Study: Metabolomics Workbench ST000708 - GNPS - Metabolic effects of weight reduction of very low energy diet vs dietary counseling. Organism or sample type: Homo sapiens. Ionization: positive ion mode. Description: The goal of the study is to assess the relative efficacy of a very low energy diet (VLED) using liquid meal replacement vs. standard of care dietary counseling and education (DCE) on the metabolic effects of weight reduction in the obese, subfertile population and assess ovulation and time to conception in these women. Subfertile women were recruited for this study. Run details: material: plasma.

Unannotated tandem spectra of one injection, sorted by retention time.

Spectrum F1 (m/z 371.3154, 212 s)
59.070:6
83.052:8
88.111:6
111.042:18
129.052:29
241.185:9
259.191:17
354.121:11
355.072:6
371.312:100

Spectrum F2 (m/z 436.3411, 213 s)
84.084:3
121.023:3
149.022:78
167.030:7
271.980:7
279.161:11
391.287:58
401.331:4
419.307:12
436.336:100

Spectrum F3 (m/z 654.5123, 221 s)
177.115:4
311.297:66
370.184:3
581.279:5
598.219:9
637.305:19
637.465:5
637.488:12
637.516:4
654.513:100

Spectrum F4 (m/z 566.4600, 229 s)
311.294:100
549.434:22
566.461:71

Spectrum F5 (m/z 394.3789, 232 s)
59.063:97
149.022:69
150.025:99
151.029:100
152.032:37
168.039:14
169.034:13
195.121:16
281.164:17
377.324:32

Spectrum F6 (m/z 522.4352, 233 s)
132.139:6
311.294:100
505.412:22
522.437:43

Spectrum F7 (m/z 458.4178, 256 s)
88.113:100
286.166:1
397.303:5
398.296:60
423.387:5
441.355:1
441.402:1
458.421:84

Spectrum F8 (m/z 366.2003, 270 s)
88.113:36
181.060:5
201.042:10
223.107:18
279.094:100
282.180:12
324.185:4
349.198:3
349.297:8
366.203:40

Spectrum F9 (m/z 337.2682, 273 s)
84.085:53
193.133:13
216.937:100
236.106:15
236.138:67
254.138:31

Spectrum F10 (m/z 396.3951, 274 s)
59.062:100
101.055:2
303.303:3
321.324:3
338.337:21
379.262:2
396.393:49

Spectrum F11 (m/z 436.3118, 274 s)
98.975:2
149.022:14
167.029:3
374.268:2
374.283:3
376.289:47
391.285:12
419.321:2
419.366:3
436.313:100

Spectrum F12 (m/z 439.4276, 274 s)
60.049:12
100.115:34
101.115:15
102.093:100
102.129:54
303.329:15
338.339:28
374.273:34
376.305:17
422.366:14

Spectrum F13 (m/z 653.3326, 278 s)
262.975:4
353.193:3
383.197:3
401.207:3
413.268:5
417.153:3
447.173:13
616.180:10
616.210:4
653.333:100

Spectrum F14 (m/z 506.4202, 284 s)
88.114:100
506.421:62

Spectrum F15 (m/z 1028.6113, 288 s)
335.178:1
391.285:2
509.186:6
565.247:7
621.310:100
638.337:38
1028.614:15

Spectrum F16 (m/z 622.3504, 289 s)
223.051:18
279.114:14
280.116:13
336.180:15
453.120:15
454.124:26
509.184:33
510.188:100
565.247:11
566.250:78

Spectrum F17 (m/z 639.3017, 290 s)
223.051:3
335.176:3
336.180:3
453.120:3
454.125:6
509.184:9
510.188:22
565.242:4
566.250:20
622.312:100

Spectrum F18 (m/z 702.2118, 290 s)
184.072:15
223.061:14
281.052:17
341.019:27
355.070:57
371.101:51
429.090:38
445.117:35
644.295:14
702.211:100

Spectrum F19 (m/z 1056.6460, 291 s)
453.118:1
509.181:3
565.245:6
621.308:100
636.328:1
638.335:41
666.372:7
1056.643:20

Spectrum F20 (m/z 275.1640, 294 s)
71.940:6
113.951:82
131.957:4
154.978:100
157.020:5
162.005:10
174.008:7
191.092:21
214.952:6
215.034:22

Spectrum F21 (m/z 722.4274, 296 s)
102.128:18
184.072:3
201.162:2
285.224:3
359.255:7
364.262:2
509.170:1
621.303:2
621.320:8
722.428:100

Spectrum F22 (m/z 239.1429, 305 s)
84.083:31
105.035:54
127.052:56
127.081:12
128.038:35
155.044:23
163.075:100
197.094:60
197.152:56
222.125:16

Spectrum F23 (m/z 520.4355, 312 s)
88.113:100
102.127:5
129.101:3
323.230:3
355.068:7
371.107:11
377.204:5
503.293:7
503.317:5
520.438:94

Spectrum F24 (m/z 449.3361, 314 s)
59.062:68
350.338:5
419.237:4
449.337:100

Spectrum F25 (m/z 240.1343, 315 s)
85.041:25
127.087:68
149.020:6
156.043:3
177.056:3
180.976:2
198.091:6
198.127:7
223.098:8
240.136:100

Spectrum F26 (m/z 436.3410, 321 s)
149.023:89
167.032:18
213.936:8
261.152:11
271.982:8
391.283:45
391.298:26
419.275:10
419.321:20
436.346:100

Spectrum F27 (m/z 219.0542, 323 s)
54.987:3
54.990:1
71.956:2
98.976:100
158.995:19
159.031:33
161.131:4
175.144:4
203.141:4

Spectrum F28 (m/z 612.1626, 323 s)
207.028:22
223.061:29
266.997:19
281.052:99
297.086:63
299.052:4
355.069:100
371.101:12
373.073:18
595.140:49

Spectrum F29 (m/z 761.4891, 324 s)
163.114:4
219.174:44
575.503:12
576.277:4
576.504:100
614.179:5
632.327:24
688.388:6
688.419:11
744.447:13

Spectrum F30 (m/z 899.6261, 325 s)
100.111:6
319.181:1
627.540:13
630.321:2
796.578:3
837.505:2
839.490:12
899.619:100

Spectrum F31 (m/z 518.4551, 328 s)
88.114:29
431.345:10
458.207:3
518.459:100

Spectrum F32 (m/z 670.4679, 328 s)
119.085:15
267.271:6
413.317:17
515.371:15
519.356:4
519.396:3
533.352:6
533.388:19
653.435:100
670.466:63

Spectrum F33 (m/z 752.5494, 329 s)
146.981:9
547.469:19
569.452:73
693.444:100

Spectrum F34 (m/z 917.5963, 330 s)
217.162:8
219.176:29
470.368:18
471.369:13
524.269:17
575.252:10
630.321:8
631.322:10
770.493:8
917.596:100

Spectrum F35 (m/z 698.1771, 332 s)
498.147:3
521.141:12
594.171:14
594.203:2
638.157:100
656.161:3
656.193:2
698.178:48

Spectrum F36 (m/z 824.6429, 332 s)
184.073:16
199.172:10
457.197:40
625.504:12
625.526:23
639.541:23
737.436:40
752.538:13
753.506:15
824.648:100

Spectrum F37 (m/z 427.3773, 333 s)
57.070:4
139.113:71
167.108:7
185.106:32
185.122:100
315.253:23

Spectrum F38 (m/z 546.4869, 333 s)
55.059:3
83.086:5
100.113:100
447.340:4
546.482:84

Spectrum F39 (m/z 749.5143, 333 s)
339.293:7
339.318:5
450.287:15
450.304:6
502.325:20
547.472:7
616.202:5
690.481:13
709.396:4
749.511:100

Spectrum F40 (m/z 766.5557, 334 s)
184.072:11
313.270:97
339.288:100
341.303:14
577.510:49
625.513:30
731.531:24
749.508:16
749.547:44
752.556:13

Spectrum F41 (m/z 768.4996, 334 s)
162.956:1
184.073:3
310.275:3
361.272:13
528.281:1
583.516:1
585.414:1
627.517:1
709.418:11
768.501:100

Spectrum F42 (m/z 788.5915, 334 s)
184.072:12
601.521:2
602.519:2
603.521:12
730.536:100

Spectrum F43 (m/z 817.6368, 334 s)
184.072:11
219.174:2
325.220:2
339.318:1
363.296:2
413.258:1
730.534:100
817.633:3

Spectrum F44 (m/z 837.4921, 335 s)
146.981:1
547.475:2
569.450:7
651.509:1
651.536:3
652.537:37
693.447:11
752.522:54
752.596:1
837.498:100

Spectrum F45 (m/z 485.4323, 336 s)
59.063:47
226.181:4
384.332:5
425.267:4
450.438:7
467.347:7
468.293:4
468.319:3
468.454:4
485.431:100

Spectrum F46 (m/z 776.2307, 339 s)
281.053:21
339.285:22
355.071:46
371.104:35
503.339:27
591.516:21
616.164:31
617.180:75
718.533:56
776.232:100

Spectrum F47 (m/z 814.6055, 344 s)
184.073:13
625.515:1
629.541:2
756.552:100
806.503:1
814.599:24

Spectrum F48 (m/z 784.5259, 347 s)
184.073:63
185.079:19
186.077:5
219.174:100
584.514:7
643.520:10
643.556:8
667.479:6
726.553:15
767.527:16

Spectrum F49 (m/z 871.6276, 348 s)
88.115:12
725.550:5
726.552:4
756.526:10
756.557:22
778.512:7
783.561:4
811.440:11
840.496:4
871.615:100

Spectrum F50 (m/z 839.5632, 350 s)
184.075:2
579.528:18
652.535:16
653.543:17
654.543:82
756.555:3
780.572:2
781.551:22
822.547:3
839.553:100

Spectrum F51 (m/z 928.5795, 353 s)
341.318:4
616.157:3
651.535:100
656.571:2
850.574:2
868.530:1
911.564:16
911.613:7
928.577:19

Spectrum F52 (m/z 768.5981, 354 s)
184.072:35
361.273:1
577.518:17
578.522:21
579.523:100
709.459:1
751.535:11
766.120:1

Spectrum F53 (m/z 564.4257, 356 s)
102.987:8
120.996:37
167.181:8
193.016:16
289.177:23
361.210:23
379.212:20
547.398:100
547.431:11
564.425:93

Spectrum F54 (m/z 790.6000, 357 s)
184.074:17
520.345:2
603.532:14
604.539:17
605.539:100
649.519:2
732.552:89

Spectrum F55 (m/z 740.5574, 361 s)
184.073:20
263.235:1
599.501:44
738.195:1
740.549:100

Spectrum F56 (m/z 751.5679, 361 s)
450.285:1
476.308:2
478.329:2
549.494:2
566.522:2
568.501:17
599.517:2
692.493:18
732.564:2
751.565:100

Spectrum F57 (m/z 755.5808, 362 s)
146.981:12
549.489:5
550.489:26
571.465:11
572.467:79
695.462:9
696.460:100
753.117:5

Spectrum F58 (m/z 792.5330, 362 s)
184.076:5
603.531:100
605.538:4
607.548:5
609.480:13
651.525:8
733.470:17
734.557:21
755.534:4
775.547:6

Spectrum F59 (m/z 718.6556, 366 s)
86.097:2
125.000:5
184.073:100
185.076:28
700.582:8
716.302:4

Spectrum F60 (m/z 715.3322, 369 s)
184.076:55
574.499:100
600.515:26

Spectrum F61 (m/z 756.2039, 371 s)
184.073:100

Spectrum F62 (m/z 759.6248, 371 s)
86.098:5
125.000:13
184.073:100
184.858:7
184.964:5
185.075:42
496.339:4
497.342:5
576.502:3
757.151:21

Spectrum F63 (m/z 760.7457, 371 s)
86.098:3
125.000:8
184.073:100
185.076:55
186.077:31
497.344:2
498.346:2
758.146:12

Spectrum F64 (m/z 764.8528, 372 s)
184.075:5
253.255:1
508.325:1
575.491:2
575.515:1
579.533:100
580.542:1
581.507:2
623.500:40
705.499:2

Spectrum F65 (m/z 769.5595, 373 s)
146.981:1
184.073:19
185.077:2
502.331:5
575.508:2
597.483:9
721.477:15
722.481:2
758.566:100
759.575:17

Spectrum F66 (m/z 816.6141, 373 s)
184.074:14
629.547:1
630.551:2
631.557:11
758.567:100

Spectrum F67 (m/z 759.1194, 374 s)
86.098:2
125.000:6
184.073:100
185.076:20
496.334:1
756.144:2
757.148:7

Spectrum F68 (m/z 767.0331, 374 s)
184.072:18
580.536:2
581.541:8
582.547:3
758.565:100
759.571:8

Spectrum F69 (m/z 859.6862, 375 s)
184.073:17
185.076:2
756.151:1
758.562:100
759.564:8
760.575:8
780.529:2
780.553:2
799.518:1
815.531:1

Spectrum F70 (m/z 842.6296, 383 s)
184.072:11
655.568:4
656.569:5
657.570:35
784.584:100

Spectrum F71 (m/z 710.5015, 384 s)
203.178:3
265.251:5
350.242:21
361.272:36
364.251:3
484.280:6
569.483:6
569.500:4
650.129:2
710.507:100

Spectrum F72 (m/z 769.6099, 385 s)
184.072:11
185.075:4
186.077:3
579.531:11
580.536:100
626.519:1
627.526:1
628.526:6
752.547:10

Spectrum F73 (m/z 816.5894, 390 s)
184.072:11
550.334:1
631.564:30
743.579:1
757.494:1
813.970:1
816.581:100

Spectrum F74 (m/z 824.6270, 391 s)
184.074:17
185.075:2
387.274:1
388.288:3
639.568:2
639.588:4
641.419:3
764.564:5
765.503:2
766.568:100

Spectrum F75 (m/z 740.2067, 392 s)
86.108:16
184.076:100
313.273:31
551.508:48
599.476:94
599.494:61
599.522:76
625.524:37
737.606:48

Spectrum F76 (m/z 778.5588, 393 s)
184.074:8
579.533:74
593.556:9
637.517:56
705.480:4
742.576:12
764.560:13
765.543:3
766.569:2
778.553:100

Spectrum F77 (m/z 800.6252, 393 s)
184.073:14
742.575:100
800.618:26

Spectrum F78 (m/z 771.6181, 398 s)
184.073:100
185.075:28
186.077:13
599.499:5
723.490:8
760.579:59
761.584:9
769.146:5

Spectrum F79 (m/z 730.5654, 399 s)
184.072:15
306.280:1
587.642:1
589.515:81
687.496:1
728.232:2
730.560:100

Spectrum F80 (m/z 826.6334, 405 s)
184.072:13
337.276:2
641.581:4
727.544:5
727.573:1
766.124:1
766.499:4
767.479:2
768.588:100
826.631:31

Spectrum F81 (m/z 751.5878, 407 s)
361.273:92
362.277:100
387.288:6
388.291:7
390.276:69
391.280:64
484.283:8
485.285:11
610.526:74
733.534:10

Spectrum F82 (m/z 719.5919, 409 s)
125.000:2
184.072:100
185.075:18
479.330:3
577.520:6
578.520:74
717.272:3

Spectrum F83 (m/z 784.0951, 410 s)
86.097:8
184.073:100
185.079:3
387.289:10
726.566:6
758.541:17
779.567:18
782.062:12
782.561:18
784.107:23

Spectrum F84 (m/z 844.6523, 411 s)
184.072:12
786.599:100
844.649:27

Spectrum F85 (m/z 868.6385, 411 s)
184.074:9
502.324:3
683.440:4
683.598:16
748.529:3
769.589:3
808.519:3
808.571:8
810.603:100
868.636:14

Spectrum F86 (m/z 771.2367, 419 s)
184.073:22
185.076:3
341.305:3
342.308:5
343.312:4
344.316:1
627.539:2
628.539:22
629.540:28
630.544:100

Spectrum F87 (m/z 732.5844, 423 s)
184.073:14
591.535:39
730.259:1
732.578:100

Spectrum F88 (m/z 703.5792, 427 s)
313.274:75
314.278:66
339.289:80
340.291:100
364.261:36
365.265:33
390.276:38
391.279:40
562.523:85
685.538:13

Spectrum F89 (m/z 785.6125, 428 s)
146.981:1
184.072:15
579.533:1
580.538:2
601.515:1
602.518:5
725.503:1
726.507:11
767.642:1
785.601:100

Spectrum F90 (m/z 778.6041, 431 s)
292.298:3
386.277:4
387.283:5
389.305:100
390.276:48
415.319:7
512.313:7
637.554:42
760.560:4
776.088:2

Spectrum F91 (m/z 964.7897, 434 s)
413.269:28
574.518:100
752.510:4
752.616:2
811.684:2
964.799:68

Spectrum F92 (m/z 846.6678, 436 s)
184.073:12
788.607:100

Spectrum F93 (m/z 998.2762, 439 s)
281.051:8
341.018:6
355.069:17
371.102:17
429.093:14
445.118:11
503.099:9
963.253:6
963.281:2
998.289:100

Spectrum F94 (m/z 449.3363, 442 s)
59.063:56
59.085:2
241.061:5
350.335:6
419.312:14
449.340:100

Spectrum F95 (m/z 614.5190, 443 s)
100.113:83
252.980:29
266.999:34
281.016:88
295.032:29
563.341:96
563.368:23
579.373:100
597.383:34
605.324:46

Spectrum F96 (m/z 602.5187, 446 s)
88.113:100
600.557:25

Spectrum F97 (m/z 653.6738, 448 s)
88.113:100
252.265:1
264.262:6
264.277:3
282.265:2
530.541:4
548.543:45
566.541:5
566.559:16
566.585:2

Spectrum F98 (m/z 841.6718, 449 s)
184.072:11
363.290:21
363.316:3
392.292:21
486.291:4
613.550:9
656.565:25
754.574:100
781.496:8
781.535:5

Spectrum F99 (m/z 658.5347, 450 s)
293.227:6
311.234:10
313.272:86
385.264:9
623.471:6
623.494:5
623.511:14
641.497:5
641.518:14
658.543:100

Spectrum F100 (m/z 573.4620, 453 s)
59.063:33
299.263:21
300.266:19
313.271:19
314.277:27
440.372:8
513.211:7
538.490:100
556.439:12
556.498:15
